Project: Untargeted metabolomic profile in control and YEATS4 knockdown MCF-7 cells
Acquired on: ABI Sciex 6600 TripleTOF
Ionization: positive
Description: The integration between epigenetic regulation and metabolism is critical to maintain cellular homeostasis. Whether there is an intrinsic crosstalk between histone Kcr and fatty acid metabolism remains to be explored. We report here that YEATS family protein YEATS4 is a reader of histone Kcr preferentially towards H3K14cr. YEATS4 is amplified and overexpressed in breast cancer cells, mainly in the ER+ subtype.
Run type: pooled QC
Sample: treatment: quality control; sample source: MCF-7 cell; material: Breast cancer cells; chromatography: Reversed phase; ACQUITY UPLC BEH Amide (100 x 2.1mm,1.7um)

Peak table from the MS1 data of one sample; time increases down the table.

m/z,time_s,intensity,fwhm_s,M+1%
303.075,236,1.4e4,4,24
85.030,236,8.8e3,5,-
287.097,236,4.1e3,5,-
262.085,236,2.6e3,7,-
231.458,237,1.5e4,4,-
330.134,237,1.3e4,5,15
286.047,237,1.2e4,7,-
284.081,237,4.6e3,4,-
506.110,237,2.9e3,4,-
435.195,237,2.8e3,4,-
325.065,237,2.7e3,4,-
425.085,237,2.6e3,7,-
412.134,237,1.9e3,3,-
403.092,237,1.9e3,8,-
223.544,237,1.9e3,2,-
254.146,238,1.2e4,4,18
467.099,238,5.3e3,7,35
451.125,238,1.9e3,5,-
362.036,238,1.2e4,8,26
286.985,238,7.8e3,4,-
395.128,238,5.2e3,3,-
346.060,238,4.9e3,6,36
338.978,238,4.6e3,4,-
351.100,238,4.0e3,4,-
401.048,238,2.9e3,6,-
380.047,238,1.9e3,4,-
493.097,238,1.8e3,2,-
241.997,239,4.1e3,3,-
217.117,239,3.5e3,9,-
298.003,239,2.3e3,4,-
316.998,239,2.1e3,2,-
520.030,239,2.0e3,4,-
240.996,240,1.1e4,4,-
414.970,240,6.2e3,4,-
214.961,240,6.0e3,4,-
180.985,240,4.3e3,4,-
320.024,240,3.1e3,7,-
252.181,240,3.9e3,6,-
126.026,240,3.3e3,6,-
268.114,241,4.1e3,13,-
238.103,241,2.1e3,5,-
155.050,241,1.8e3,14,-
104.109,242,7.2e3,6,-
252.598,242,6.0e3,9,-
374.153,242,5.2e3,5,25
291.081,242,2.5e3,7,-
361.178,242,1.4e4,4,19
222.105,242,1.4e4,4,9
416.277,242,1.1e4,3,33
342.183,242,1.0e4,4,-
432.255,242,9.8e3,3,17
385.680,242,8.1e3,4,40
377.691,242,6.5e3,3,46
318.149,242,5.9e3,4,29
337.124,242,4.5e3,8,-
454.226,242,4.3e3,3,-
305.148,242,4.2e3,4,-
359.198,242,3.6e3,4,-
487.194,242,3.6e3,4,46
175.124,242,3.3e3,4,-
514.250,242,3.3e3,5,43
479.209,242,3.1e3,4,53
394.683,242,2.9e3,5,45
543.203,242,2.7e3,4,33
283.139,242,2.6e3,3,-
366.705,242,2.5e3,3,-
227.615,242,2.5e3,4,-
488.212,242,2.4e3,5,46
623.288,242,2.3e3,4,-
455.230,242,2.2e3,4,-
450.264,242,2.2e3,5,-
466.241,242,2.2e3,4,-
338.159,242,2.0e3,10,-
151.081,242,1.9e3,3,-
353.206,242,1.9e3,3,-
601.304,242,1.8e3,3,-
203.145,242,1.8e3,3,-
287.174,242,1.7e3,3,-
620.277,242,1.6e3,3,-
320.129,243,1.4e4,4,27
174.044,243,1.1e4,4,-
260.063,243,1.1e4,5,-
204.093,243,1.1e4,3,-
345.200,243,9.8e3,4,27
293.165,243,9.4e3,5,41
504.190,243,8.4e3,5,28
605.171,243,7.2e3,4,26
301.656,243,6.5e3,4,-
186.082,243,5.5e3,5,-
244.610,243,5.5e3,4,-
453.157,243,5.4e3,4,-
462.216,243,5.0e3,3,52
377.157,243,4.6e3,4,-
473.224,243,4.4e3,3,-
461.683,243,4.2e3,3,-
237.116,243,4.1e3,4,-
527.192,243,4.1e3,4,-
585.326,243,4.0e3,4,45
138.059,243,3.9e3,5,-
228.099,243,3.9e3,6,-
